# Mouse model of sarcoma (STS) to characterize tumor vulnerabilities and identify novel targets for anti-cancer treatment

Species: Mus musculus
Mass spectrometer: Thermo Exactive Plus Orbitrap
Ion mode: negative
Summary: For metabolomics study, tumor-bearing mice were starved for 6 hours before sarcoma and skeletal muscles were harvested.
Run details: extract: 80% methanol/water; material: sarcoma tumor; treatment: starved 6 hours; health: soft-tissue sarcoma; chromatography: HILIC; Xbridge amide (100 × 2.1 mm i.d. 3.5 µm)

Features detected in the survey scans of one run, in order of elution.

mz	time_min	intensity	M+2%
193.983	7.88	2.3e5	-
435.060	7.88	2.3e5	-
460.099	7.88	1.7e5	-
234.941	7.88	1.6e5	-
232.014	7.88	1.5e5	-
129.019	7.88	1.5e5	-
171.039	7.88	1.5e5	-
156.028	7.88	1.4e5	-
216.036	7.88	1.4e5	-
306.067	7.88	1.1e5	-
331.139	7.88	9.4e4	-
160.962	7.88	9.2e4	-
238.010	7.88	8.2e4	-
400.063	7.88	7.5e4	-
220.984	7.88	5.6e4	-
258.968	7.88	5.1e4	-
393.057	7.88	4.8e4	-
103.040	7.88	4.2e4	-
213.124	7.90	1.8e5	-
312.464	7.90	1.2e5	-
298.046	7.90	1.2e5	-
237.146	7.90	1.2e5	-
393.491	7.90	9.2e4	-
416.141	7.90	9.0e4	-
325.118	7.90	7.4e4	-
293.486	7.90	5.1e4	-
135.031	7.90	3.4e4	-
129.092	7.90	3.3e4	-
152.044	7.90	2.5e4	-
171.103	7.90	2.2e4	-
601.139	7.92	2.6e5	-
298.114	7.92	1.6e5	-
286.102	7.92	9.2e4	-
450.140	7.92	8.9e4	-
126.003	7.92	7.2e4	-
171.078	7.92	7.2e4	-
472.178	7.92	6.9e4	-
264.473	7.92	6.7e4	-
306.167	7.92	6.4e4	-
587.980	7.92	6.3e4	-
508.012	7.92	4.0e4	-
548.116	7.92	3.2e4	-
290.967	7.92	3.1e4	-
625.937	7.92	3.0e4	-
401.130	7.94	2.6e5	-
427.074	7.94	2.3e5	-
189.088	7.94	2.1e5	-
196.074	7.94	2.0e5	-
508.191	7.94	1.9e5	-
336.510	7.94	1.9e5	-
614.105	7.94	1.3e5	-
216.099	7.94	1.1e5	-
379.231	7.94	1.1e5	-
375.154	7.94	1.0e5	-
405.092	7.94	1.0e5	-
164.038	7.94	1.0e5	-
378.963	7.94	4.7e4	-
674.031	7.94	4.3e4	-
308.183	7.94	4.2e4	-
452.050	7.96	2.9e5	-
346.139	7.96	2.7e5	-
387.165	7.96	2.3e5	-
329.087	7.96	2.0e5	-
175.072	7.96	1.8e5	-
203.104	7.96	1.6e5	-
287.074	7.96	1.6e5	-
459.170	7.96	1.5e5	-
256.096	7.96	1.3e5	-
427.055	7.96	1.3e5	-
411.078	7.96	1.2e5	-
373.122	7.96	1.2e5	-
604.143	7.96	1.2e5	-
280.995	7.96	1.0e5	-
106.017	7.96	1.0e5	-
389.100	7.96	9.0e4	-
611.176	7.96	7.6e4	-
142.039	7.96	7.0e4	-
381.111	7.96	7.0e4	-
225.028	7.96	6.7e4	-
133.051	7.96	4.8e4	-
362.985	7.96	4.6e4	-
387.081	7.96	4.5e4	-
129.032	7.96	4.2e4	-
256.237	7.96	4.0e4	-
280.987	7.96	1.9e4	-
289.115	7.98	2.4e5	-
303.051	7.98	2.3e5	-
318.096	7.98	2.1e5	-
302.101	7.98	1.7e5	-
475.147	7.98	1.4e5	-
227.053	7.98	1.3e5	-
126.031	7.98	1.2e5	-
332.104	7.98	1.1e5	-
197.022	7.98	9.6e4	-
459.183	7.98	8.3e4	-
411.091	7.98	6.6e4	-
329.078	7.98	5.7e4	-
110.025	7.98	4.6e4	-
172.073	7.98	4.3e4	-
116.007	7.98	4.1e4	-
226.048	7.98	3.9e4	-
188.104	8.00	2.4e5	-
388.150	8.00	1.7e5	-
286.081	8.00	1.7e5	-
397.115	8.00	1.6e5	-
471.151	8.00	1.3e5	-
353.204	8.00	1.2e5	-
308.063	8.00	7.7e4	-
471.184	8.00	5.7e4	-
325.030	8.00	5.1e4	-
521.983	8.00	4.5e4	-
339.058	8.00	3.2e4	-
331.072	8.00	3.1e4	-
400.042	8.00	2.7e4	-
201.020	8.00	2.7e4	-
383.115	8.02	1.8e5	-
299.097	8.02	1.5e5	-
474.079	8.02	1.4e5	-
334.008	8.02	1.0e5	-
382.100	8.02	8.6e4	-
202.012	8.02	8.2e4	-
152.996	8.02	6.7e4	-
186.026	8.02	5.1e4	-
231.060	8.02	5.1e4	-
215.046	8.02	4.5e4	-
114.936	8.02	4.3e4	-
262.024	8.02	4.2e4	-
288.052	8.02	3.6e4	-
183.018	8.02	3.4e4	-
304.229	8.02	3.3e4	-
818.595	8.02	3.0e4	-
416.022	8.02	2.8e4	-
640.142	8.02	2.8e4	-
389.168	8.02	2.1e4	-
237.989	8.03	1.8e5	-
387.118	8.03	1.4e5	-
223.994	8.03	1.4e5	-
111.020	8.03	1.4e5	-
229.023	8.03	1.3e5	-
415.220	8.03	1.3e5	-
320.158	8.03	1.3e5	-
230.115	8.03	1.2e5	-
342.140	8.03	1.0e5	-
186.038	8.03	1.0e5	-
251.005	8.03	9.5e4	-
259.971	8.03	4.7e4	-
143.046	8.03	4.1e4	-
236.031	8.03	3.6e4	-
562.097	8.03	3.5e4	-
135.031	8.03	3.4e4	-
219.978	8.03	3.4e4	-
296.126	8.03	3.3e4	-
481.092	8.03	3.1e4	-
258.070	8.03	3.0e4	-
453.175	8.03	2.3e4	-
341.183	8.03	2.2e4	-
202.003	8.03	2.2e4	-
289.035	8.03	2.1e4	-
246.047	8.03	2.0e4	-
144.028	8.03	1.9e4	-
267.038	8.03	1.8e4	-
335.062	8.03	1.7e4	-
161.057	8.05	3.0e5	-
202.083	8.05	1.3e5	-
157.062	8.05	1.3e5	-
315.108	8.05	1.1e5	-
431.192	8.05	1.0e5	-
132.080	8.05	1.0e5	-
175.086	8.05	1.0e5	-
304.188	8.05	6.7e4	-
213.049	8.05	5.6e4	-
301.113	8.05	4.4e4	-
227.115	8.05	3.9e4	-
558.218	8.05	3.9e4	-
434.119	8.05	3.8e4	-
290.172	8.05	3.3e4	-
332.078	8.05	3.2e4	-
116.935	8.05	2.0e4	-
101.061	8.05	1.9e4	-
346.103	8.05	1.8e4	-
522.135	8.05	1.6e4	-
144.103	8.07	2.2e5	-
196.070	8.07	1.7e5	-
294.047	8.07	1.6e5	-
349.185	8.07	1.4e5	-
256.091	8.07	1.1e5	-
162.077	8.07	8.3e4	-
158.119	8.07	8.2e4	-
556.166	8.07	6.3e4	-
333.215	8.07	5.7e4	-
153.028	8.07	5.1e4	-
446.152	8.07	4.7e4	-
418.149	8.07	4.2e4	-
506.166	8.07	3.7e4	-
328.124	8.07	3.4e4	-
447.063	8.07	2.3e4	-
523.057	8.07	1.7e4	-
176.944	8.07	1.5e4	-
150.002	8.07	1.2e4	-
401.131	8.10	1.7e5	-
516.204	8.10	1.1e5	-
441.103	8.10	8.4e4	-
324.124	8.10	7.0e4	-
473.163	8.10	6.5e4	-
482.128	8.10	3.8e4	-
281.088	8.10	3.6e4	-
320.129	8.10	3.2e4	-
472.179	8.10	2.6e4	-
152.044	8.10	2.1e4	-
303.070	8.10	2.0e4	-
110.036	8.10	1.4e4	-
119.035	8.10	1.4e4	-
122.025	8.10	9.2e3	-
221.067	8.12	2.5e5	-
178.960	8.12	7.5e4	-
399.200	8.12	6.7e4	-
211.001	8.12	6.3e4	-
601.140	8.12	5.3e4	-
493.167	8.12	5.2e4	-
194.938	8.12	4.6e4	-
198.054	8.12	4.4e4	-
466.124	8.12	3.3e4	-
263.077	8.12	2.9e4	-
537.063	8.12	2.5e4	-
238.076	8.12	2.1e4	-
277.057	8.12	1.9e4	-
321.131	8.14	1.1e5	-
188.068	8.14	7.7e4	-
238.981	8.14	4.3e4	-
513.123	8.14	4.1e4	-
433.147	8.14	3.8e4	-
511.107	8.14	2.6e4	-
272.100	8.14	2.1e4	-
191.029	8.14	1.6e4	-
160.962	8.14	1.6e4	-
171.020	8.14	1.3e4	-
180.958	8.14	1.2e4	-
356.579	8.16	1.4e5	-
367.065	8.16	9.8e4	-
241.060	8.16	3.7e4	-
714.169	8.16	3.5e4	-
185.155	8.16	2.0e4	-
131.035	8.16	1.7e4	-
357.948	8.16	1.3e4	-
208.083	8.16	1.3e4	-
412.883	8.16	1.2e4	-
145.098	8.18	9.9e4	-
136.964	8.18	8.8e4	-
113.024	8.18	8.2e4	-
254.913	8.18	6.8e4	-
143.035	8.18	6.5e4	-
271.105	8.18	6.4e4	-
254.959	8.18	6.1e4	-
101.024	8.18	5.6e4	-
313.152	8.18	5.4e4	-
274.021	8.18	4.9e4	-
236.903	8.18	4.8e4	-
236.948	8.18	4.6e4	-
314.076	8.18	3.9e4	-
311.110	8.18	3.8e4	-
126.905	8.18	3.3e4	-
172.142	8.18	2.9e4	-
284.099	8.18	2.8e4	-
203.030	8.18	2.6e4	-
357.178	8.18	2.4e4	-
314.980	8.18	2.3e4	-
198.983	8.18	2.1e4	-
265.075	8.18	1.9e4	-
421.006	8.18	1.8e4	-
242.115	8.18	1.7e4	-
220.179	8.18	1.6e4	-
123.902	8.18	1.6e4	-
419.108	8.18	1.6e4	-
135.045	8.18	1.5e4	-
327.182	8.18	1.4e4	-
293.176	8.18	1.3e4	-
325.185	8.18	1.3e4	-
203.056	8.18	1.2e4	-
299.015	8.20	2.8e5	-
141.019	8.20	2.6e5	-
225.062	8.20	2.3e5	-
117.019	8.20	1.8e5	-
159.030	8.20	1.8e5	-
221.012	8.20	1.7e5	-
252.039	8.20	1.5e5	-
367.106	8.20	1.4e5	-
261.047	8.20	1.1e5	-
129.019	8.20	1.0e5	-
321.069	8.20	9.2e4	-
177.041	8.20	9.2e4	-
215.033	8.20	8.3e4	-
227.054	8.20	7.3e4	-
196.895	8.20	7.1e4	-
337.046	8.20	7.0e4	-
246.950	8.20	6.9e4	-
369.022	8.20	6.9e4	-
320.075	8.20	6.0e4	-
325.125	8.20	5.7e4	-
407.118	8.20	5.5e4	-
137.036	8.20	4.8e4	-
285.019	8.20	4.7e4	-
219.049	8.20	4.4e4	-
310.126	8.20	4.3e4	-
235.014	8.20	4.0e4	-
166.975	8.20	3.3e4	-
286.189	8.20	3.2e4	-
263.038	8.20	3.0e4	-
300.979	8.20	3.0e4	-
283.030	8.20	3.0e4	-
219.036	8.20	3.0e4	-
348.141	8.20	2.7e4	-
175.947	8.20	2.7e4	-
245.028	8.20	2.6e4	-
207.048	8.20	2.6e4	-
110.985	8.20	2.6e4	-
136.052	8.20	2.5e4	-
202.988	8.20	2.5e4	-
234.914	8.20	2.4e4	-
323.092	8.20	2.3e4	-
281.070	8.20	2.2e4	-
342.057	8.20	2.2e4	-
183.027	8.20	2.1e4	-
448.005	8.20	2.1e4	-
205.053	8.20	2.1e4	-
185.989	8.20	2.0e4	-
337.000	8.20	1.9e4	-
281.005	8.20	1.9e4	-
160.062	8.20	1.7e4	-
467.229	8.20	1.7e4	-
228.940	8.20	1.7e4	-
147.049	8.20	1.6e4	-
434.865	8.20	1.5e4	-
234.158	8.20	1.5e4	-
324.032	8.20	1.5e4	-
281.052	8.20	1.5e4	-
204.026	8.20	1.3e4	-
320.997	8.20	1.3e4	-
122.970	8.22	2.8e5	-
280.036	8.22	1.1e5	-
182.059	8.22	6.9e4	-
155.010	8.22	5.5e4	-
178.072	8.22	5.0e4	-
155.059	8.22	4.5e4	-
116.929	8.22	3.3e4	-
336.888	8.22	3.2e4	-
202.939	8.22	3.0e4	-
236.065	8.22	2.8e4	-
362.086	8.22	2.7e4	-
155.002	8.22	2.4e4	-
187.010	8.22	2.1e4	-
243.966	8.22	1.9e4	-
118.952	8.22	1.7e4	-
241.031	8.22	1.6e4	-
273.002	8.22	1.5e4	-
252.924	8.22	1.3e4	-
241.018	8.22	1.2e4	-
378.013	8.22	9.0e3	-
297.157	8.24	2.7e5	-
264.109	8.24	2.0e5	-
211.084	8.24	1.1e5	-
366.063	8.24	6.9e4	-
143.021	8.24	1.7e4	-
165.020	8.24	1.6e4	-
232.902	8.24	1.4e4	-
123.969	8.24	1.2e4	-
250.093	8.26	1.0e5	-
405.092	8.26	5.9e4	-
236.078	8.26	3.3e4	-
255.110	8.26	2.9e4	-
572.306	8.26	2.9e4	-
122.985	8.26	2.9e4	-
117.004	8.26	2.7e4	-
196.929	8.26	1.8e4	-
158.082	8.26	1.3e4	-
476.958	8.26	9.3e3	-
200.174	8.26	8.6e3	-
309.171	8.26	7.6e3	-
109.041	8.26	7.5e3	-
176.044	8.28	7.8e4	-
176.984	8.28	6.0e4	-
161.010	8.28	4.8e4	21
299.136	8.28	3.7e4	-
296.137	8.28	3.2e4	-
169.047	8.28	2.9e4	-
160.016	8.28	2.8e4	-
213.100	8.28	2.5e4	-
175.996	8.28	1.8e4	-
214.940	8.28	1.7e4	-
392.073	8.28	1.7e4	-
219.007	8.28	1.6e4	-
136.950	8.28	1.5e4	-
256.996	8.28	1.3e4	-
423.030	8.28	1.1e4	-
181.009	8.28	1.1e4	-
191.013	8.28	1.1e4	-
141.011	8.28	9.8e3	-
240.964	8.28	7.6e3	-
132.982	8.31	7.5e4	-
493.168	8.31	6.4e4	-
236.992	8.31	6.2e4	-
